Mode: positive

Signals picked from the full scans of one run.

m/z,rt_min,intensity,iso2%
571.468,15.71,1.2e2,-
544.459,15.71,1.0e2,-
422.349,15.71,8.5e1,-
593.568,15.71,6.7e1,-
533.362,15.71,5.6e1,-
500.400,15.71,5.6e1,-
527.531,15.71,4.5e1,-
633.506,15.71,4.1e1,-
546.483,15.72,1.3e2,-
586.492,15.72,1.2e2,-
615.503,15.72,1.1e2,-
543.444,15.72,1.1e2,-
466.413,15.72,1.0e2,-
616.457,15.72,6.3e1,-
460.364,15.72,5.8e1,-
313.230,15.72,5.3e1,-
413.361,15.72,4.6e1,-
494.798,15.72,4.6e1,-
555.559,15.72,4.2e1,-
667.540,15.72,4.0e1,-
669.290,15.72,3.7e1,-
458.351,15.72,3.1e1,-
710.595,15.73,3.4e1,-
402.289,15.73,3.4e1,-
588.535,15.74,1.2e2,-
453.397,15.74,1.1e2,-
481.435,15.74,1.1e2,-
599.492,15.74,9.7e1,-
516.430,15.74,7.3e1,-
619.438,15.74,6.7e1,-
395.328,15.74,4.9e1,-
707.477,15.74,4.9e1,-
726.627,15.74,4.1e1,-
542.434,15.75,1.2e2,-
424.358,15.75,1.1e2,-
516.423,15.75,8.9e1,-
583.487,15.75,8.8e1,-
632.594,15.75,8.3e1,-
715.197,15.75,3.3e1,-
547.475,15.75,1.3e2,-
478.422,15.75,1.0e2,-
577.535,15.75,9.7e1,-
598.495,15.75,9.3e1,-
483.446,15.75,8.2e1,-
409.345,15.75,7.5e1,-
448.366,15.75,6.1e1,-
541.552,15.75,3.8e1,-
355.281,15.75,3.7e1,-
381.315,15.75,3.5e1,-
580.568,15.76,1.4e2,-
601.498,15.76,1.2e2,-
565.530,15.76,1.1e2,-
518.452,15.76,1.1e2,-
579.460,15.76,5.5e1,-
660.500,15.76,5.5e1,-
394.331,15.76,5.3e1,-
543.442,15.77,1.2e2,-
492.437,15.77,1.1e2,-
526.524,15.77,1.1e2,-
577.523,15.77,1.1e2,-
502.410,15.77,7.5e1,-
607.586,15.77,7.3e1,-
619.575,15.77,7.0e1,-
431.327,15.77,6.3e1,-
349.270,15.77,5.3e1,-
706.710,15.77,3.1e1,-
602.540,15.78,1.4e2,-
532.461,15.78,1.3e2,-
551.513,15.78,1.2e2,-
620.591,15.78,1.1e2,-
499.390,15.78,9.1e1,-
540.426,15.78,8.4e1,-
554.448,15.78,7.7e1,-
644.490,15.78,7.0e1,-
672.622,15.78,6.9e1,-
676.657,15.78,6.1e1,-
149.023,15.78,5.3e1,-
523.477,15.79,1.5e2,-
487.378,15.79,1.5e2,-
494.454,15.79,1.4e2,-
560.502,15.79,1.3e2,-
587.487,15.79,1.3e2,-
615.493,15.79,1.2e2,-
670.562,15.79,1.2e2,-
597.487,15.79,9.2e1,-
636.627,15.79,8.9e1,-
223.985,15.79,8.0e1,-
698.607,15.79,7.3e1,-
422.357,15.79,7.2e1,-
484.475,15.79,7.1e1,-
707.507,15.79,7.0e1,-
429.315,15.79,6.8e1,-
747.561,15.79,5.9e1,-
145.956,15.79,4.8e1,-
663.636,15.79,4.1e1,-
533.464,15.80,1.4e2,-
561.485,15.80,1.3e2,-
498.387,15.80,1.0e2,-
596.592,15.80,9.2e1,-
568.566,15.80,9.2e1,-
589.534,15.80,9.0e1,-
630.572,15.80,8.1e1,-
693.585,15.80,7.5e1,-
428.395,15.80,5.8e1,-
567.438,15.80,5.4e1,-
396.214,15.80,4.9e1,-
528.538,15.80,4.2e1,-
761.574,15.80,3.9e1,-
688.509,15.80,3.5e1,-
354.184,15.80,3.3e1,-
580.556,15.80,1.4e2,-
571.461,15.80,1.3e2,-
467.414,15.80,1.2e2,-
516.425,15.80,9.0e1,-
541.438,15.80,8.9e1,-
790.587,15.80,6.6e1,-
682.598,15.80,5.7e1,-
339.265,15.80,4.4e1,-
713.599,15.80,4.3e1,-
610.177,15.80,3.8e1,-
465.400,15.81,1.3e2,-
618.563,15.81,1.2e2,-
518.443,15.81,1.2e2,-
605.546,15.81,1.2e2,-
628.525,15.81,1.2e2,-
424.352,15.81,1.1e2,-
478.413,15.81,1.1e2,-
498.491,15.81,9.8e1,-
436.371,15.81,7.7e1,-
377.291,15.81,7.1e1,-
688.652,15.81,6.5e1,-
683.554,15.81,6.0e1,-
704.534,15.81,5.4e1,-
665.544,15.81,5.4e1,-
635.609,15.81,5.3e1,-
486.375,15.81,5.3e1,-
102.087,15.81,5.0e1,-
458.355,15.81,4.6e1,-
352.283,15.81,4.3e1,-
432.338,15.81,3.3e1,-
658.508,15.82,1.5e2,-
590.543,15.82,1.5e2,-
574.513,15.82,1.5e2,-
503.411,15.82,1.4e2,-
603.521,15.82,9.9e1,-
612.513,15.82,9.7e1,-
483.456,15.82,7.6e1,-
624.623,15.82,7.4e1,-
457.343,15.82,7.1e1,-
354.286,15.82,5.2e1,-
696.599,15.82,4.5e1,-
751.493,15.82,3.8e1,-
702.675,15.82,3.7e1,-
395.211,15.83,1.5e2,-
632.596,15.83,8.9e1,-
409.348,15.83,8.3e1,-
600.496,15.84,1.5e2,-
586.486,15.84,1.5e2,-
481.426,15.84,1.3e2,-
584.483,15.84,1.1e2,-
421.344,15.84,1.0e2,-
656.553,15.84,1.0e2,-
616.454,15.84,1.0e2,-
746.559,15.84,8.7e1,-
363.266,15.84,8.4e1,-
511.492,15.84,8.3e1,-
553.431,15.84,6.8e1,-
415.301,15.84,6.4e1,-
514.407,15.84,5.7e1,-
725.617,15.84,3.9e1,-
402.290,15.84,3.9e1,-
677.489,15.84,3.6e1,-
494.444,15.85,1.2e2,-
530.438,15.85,1.0e2,-
497.469,15.85,9.9e1,-
397.204,15.85,9.5e1,-
641.531,15.85,8.6e1,-
672.531,15.85,7.2e1,-
664.644,15.85,6.0e1,-
351.263,15.85,5.6e1,-
584.605,15.85,3.5e1,-
358.259,15.85,3.3e1,-
583.593,15.85,3.3e1,-
592.558,15.86,1.5e2,-
608.588,15.86,1.4e2,-
606.572,15.86,1.3e2,-
615.490,15.86,1.2e2,-
532.464,15.86,1.2e2,-
634.597,15.86,1.1e2,-
558.486,15.86,1.1e2,-
397.214,15.86,9.5e1,-
646.609,15.86,8.2e1,-
470.452,15.86,7.6e1,-
511.386,15.86,7.5e1,-
502.419,15.86,7.1e1,-
663.477,15.86,5.4e1,-
341.271,15.86,5.1e1,-
472.366,15.86,5.0e1,-
678.242,15.86,4.8e1,-
327.244,15.86,4.4e1,-
686.173,15.86,3.3e1,-
322.286,15.86,3.0e1,-
533.463,15.86,1.5e2,-
556.448,15.86,1.4e2,-
379.297,15.86,1.0e2,-
436.365,15.86,8.8e1,-
660.620,15.86,7.6e1,-
146.980,15.86,6.1e1,-
541.543,15.86,5.8e1,-
291.248,15.86,5.3e1,-
560.496,15.87,1.5e2,-
594.580,15.87,1.2e2,-
406.922,15.87,1.1e2,-
512.407,15.87,1.1e2,-
439.377,15.87,1.0e2,-
648.612,15.87,9.5e1,-
553.537,15.87,9.4e1,-
419.322,15.87,8.7e1,-
141.981,15.87,8.4e1,-
410.917,15.87,7.9e1,-
182.960,15.87,7.4e1,-
408.348,15.87,7.3e1,-
658.628,15.87,5.0e1,-
717.550,15.87,4.4e1,-
145.952,15.87,4.2e1,-
710.586,15.87,4.0e1,-
927.220,15.87,3.4e1,-
451.383,15.88,1.3e2,-
559.482,15.88,1.1e2,-
551.520,15.88,1.1e2,-
612.511,15.88,1.0e2,-
511.483,15.88,1.0e2,-
656.540,15.88,9.8e1,-
632.582,15.88,9.6e1,-
490.413,15.88,8.9e1,-
662.631,15.88,8.2e1,-
539.409,15.88,7.1e1,-
448.359,15.88,6.6e1,-
675.515,15.88,6.1e1,-
361.255,15.88,3.7e1,-
727.613,15.88,3.5e1,-
384.337,15.88,3.4e1,-
551.508,15.89,1.5e2,-
507.449,15.89,1.4e2,-
495.447,15.89,1.4e2,-
515.412,15.89,1.3e2,-
499.392,15.89,1.1e2,-
391.281,15.89,9.7e1,-
581.471,15.89,7.3e1,-
460.362,15.89,6.6e1,-
394.334,15.89,6.0e1,-
420.335,15.89,5.1e1,-
395.333,15.89,3.9e1,-
528.547,15.89,3.6e1,-
494.449,15.90,1.5e2,-
481.434,15.90,1.2e2,-
650.635,15.90,9.1e1,-
391.287,15.90,9.1e1,-
746.549,15.90,9.0e1,-
474.379,15.90,6.9e1,-
610.499,15.90,5.7e1,-
649.633,15.90,5.3e1,-
686.645,15.90,4.2e1,-
834.618,15.90,3.3e1,-
461.372,15.91,1.4e2,-
561.491,15.91,1.4e2,-
579.525,15.91,1.4e2,-
591.523,15.91,1.3e2,-
525.498,15.91,1.3e2,-
451.380,15.91,1.3e2,-
537.504,15.91,1.2e2,-
584.492,15.91,1.2e2,-
396.327,15.91,1.1e2,-
411.351,15.91,1.0e2,-
425.362,15.91,9.8e1,-
530.444,15.91,9.6e1,-
703.542,15.91,7.3e1,-
674.625,15.91,7.3e1,-
431.324,15.91,7.1e1,-
744.561,15.91,4.3e1,-
561.481,15.91,1.4e2,-
506.455,15.91,1.2e2,-
599.493,15.91,1.1e2,-
671.549,15.91,8.4e1,-
698.594,15.91,7.6e1,-
462.381,15.91,7.6e1,-
327.251,15.91,3.7e1,-
413.265,15.91,3.4e1,-
509.461,15.92,1.5e2,-
506.447,15.92,1.3e2,-
554.551,15.92,1.2e2,-
452.396,15.92,1.0e2,-
597.497,15.92,9.3e1,-
657.532,15.92,8.5e1,-
643.527,15.92,8.5e1,-
284.905,15.92,6.5e1,-
102.084,15.92,5.8e1,-
704.701,15.92,4.3e1,-
542.434,15.93,1.3e2,-
588.534,15.93,1.3e2,-
518.451,15.93,1.2e2,-
726.628,15.93,5.1e1,-
541.538,15.93,4.4e1,-
760.570,15.93,4.3e1,-
500.510,15.93,3.3e1,-
618.576,15.94,1.3e2,-
714.576,15.94,8.8e1,-
502.417,15.94,8.7e1,-
365.278,15.94,7.6e1,-
690.668,15.94,6.3e1,-
716.545,15.94,6.2e1,-
367.302,15.94,6.0e1,-
635.613,15.94,5.9e1,-
486.383,15.94,5.8e1,-
336.292,15.94,4.5e1,-
113.013,15.94,4.1e1,-
527.527,15.94,4.1e1,-
542.560,15.94,3.9e1,-
443.331,15.95,1.1e2,-
541.432,15.95,1.1e2,-
512.502,15.95,9.9e1,-
375.261,15.95,5.6e1,-
395.214,15.95,5.5e1,-
556.572,15.95,4.6e1,-
652.668,15.95,4.3e1,-
791.577,15.95,3.9e1,-
381.316,15.95,3.8e1,-
195.119,15.95,3.3e1,-
579.515,15.96,1.5e2,-
558.468,15.96,1.2e2,-
539.512,15.96,9.1e1,-
568.465,15.96,8.9e1,-
632.592,15.96,8.4e1,-
654.537,15.96,6.2e1,-
693.570,15.96,5.1e1,-
663.643,15.96,4.4e1,-
570.593,15.96,3.1e1,-
658.501,15.97,1.5e2,-
549.496,15.97,1.4e2,-
622.599,15.97,1.2e2,-
702.533,15.97,1.2e2,-
516.424,15.97,8.2e1,-
669.556,15.97,7.0e1,-
341.273,15.97,4.9e1,-
610.180,15.97,4.1e1,-
702.682,15.97,3.2e1,-
615.499,15.97,1.5e2,-
590.548,15.97,1.5e2,-
586.483,15.97,1.5e2,-
515.419,15.97,1.3e2,-
539.520,15.97,1.1e2,-
584.484,15.97,1.0e2,-
642.530,15.97,9.3e1,-
630.583,15.97,8.6e1,-
457.344,15.97,8.3e1,-
533.366,15.97,6.6e1,-
474.372,15.97,6.4e1,-
686.531,15.97,6.4e1,-
355.285,15.97,6.2e1,-
688.660,15.97,5.0e1,-
383.316,15.97,4.5e1,-
472.375,15.97,4.3e1,-
684.199,15.97,3.4e1,-
428.406,15.97,3.3e1,-
406.328,15.97,3.2e1,-
465.397,15.98,1.5e2,-
437.366,15.98,1.5e2,-
557.458,15.98,1.4e2,-
429.313,15.98,8.0e1,-
291.246,15.98,6.1e1,-
285.292,15.98,5.8e1,-
395.326,15.98,4.4e1,-
686.187,15.98,4.2e1,-
715.182,15.98,3.5e1,-
795.542,15.98,3.5e1,-
479.418,15.99,1.5e2,-
532.453,15.99,1.4e2,-
453.393,15.99,1.3e2,-
628.530,15.99,1.2e2,-
471.356,15.99,9.3e1,-
446.336,15.99,6.3e1,-
745.566,15.99,5.5e1,-
322.290,15.99,3.7e1,-
748.562,15.99,3.7e1,-
545.456,16.00,1.4e2,-
433.341,16.00,1.2e2,-
613.503,16.00,1.1e2,-
363.263,16.00,9.5e1,-
504.424,16.00,8.9e1,-
450.385,16.00,7.8e1,-
676.648,16.00,7.2e1,-
610.613,16.00,6.9e1,-
751.522,16.00,4.8e1,-
607.551,16.01,1.1e2,-
648.621,16.01,1.1e2,-
476.393,16.01,9.8e1,-
642.543,16.01,9.7e1,-
662.633,16.01,8.2e1,-
539.422,16.01,8.1e1,-
488.396,16.01,7.9e1,-
